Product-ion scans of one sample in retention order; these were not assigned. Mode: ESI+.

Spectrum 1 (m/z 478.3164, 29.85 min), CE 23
strong (>30%): 110.1172 151.0330 180.2032 202.0658 295.7047

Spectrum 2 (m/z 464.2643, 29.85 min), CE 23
strong (>30%): 83.8734 83.9173 102.9624 104.9307 116.8858 295.7989

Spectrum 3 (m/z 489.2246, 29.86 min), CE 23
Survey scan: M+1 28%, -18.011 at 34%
strong (>30%): 489.2246
medium (5-30%): 66.9026 71.9818 114.0657 129.1666 133.9927 137.0594 261.0226 285.3284 320.0875 325.0963 455.1384

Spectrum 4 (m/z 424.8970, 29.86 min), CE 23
strong (>30%): 94.9476 164.1541 213.8934 310.1518 411.1828

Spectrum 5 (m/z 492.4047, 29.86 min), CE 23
strong (>30%): 57.5147 84.1835 96.3929 198.7221 273.6330 321.9014

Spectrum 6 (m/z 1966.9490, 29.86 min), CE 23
strong (>30%): 152.1264 158.0980 165.2100 170.7811 193.4898 220.7923 825.7701 942.7638 976.6788

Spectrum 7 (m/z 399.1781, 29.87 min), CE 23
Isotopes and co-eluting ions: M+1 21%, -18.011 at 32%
strong (>30%): 399.1777
weak (<5%): 59.9518 94.8888 178.7869

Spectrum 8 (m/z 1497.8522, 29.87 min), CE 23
strong (>30%): 360.4419 504.3028 548.7537 559.6080 616.1011 783.3397 878.0602

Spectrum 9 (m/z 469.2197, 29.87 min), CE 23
strong (>30%): 469.2174
medium (5-30%): 112.8509 165.8383 418.0100

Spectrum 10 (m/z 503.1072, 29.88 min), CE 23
strong (>30%): 167.0556 203.0973 221.0850 281.0509 299.0615 415.0370
medium (5-30%): 164.0125 371.0355

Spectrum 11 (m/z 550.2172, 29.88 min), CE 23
strong (>30%): 59.1485 76.9462 100.6571 105.8663 267.3670 433.8447

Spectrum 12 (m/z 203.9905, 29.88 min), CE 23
strong (>30%): 203.9910
medium (5-30%): 83.9676 164.1893

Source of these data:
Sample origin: Homo sapiens
Mass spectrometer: Thermo Orbitrap Exploris 240
Preparation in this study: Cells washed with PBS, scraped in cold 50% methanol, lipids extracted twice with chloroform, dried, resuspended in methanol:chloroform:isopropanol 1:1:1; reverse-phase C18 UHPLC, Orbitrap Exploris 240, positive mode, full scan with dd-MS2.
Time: 48 hours post infection
Treatment: mock infection
Material: cultured fibroblast cells
Strain: HFF-hTERT fibroblasts
Title: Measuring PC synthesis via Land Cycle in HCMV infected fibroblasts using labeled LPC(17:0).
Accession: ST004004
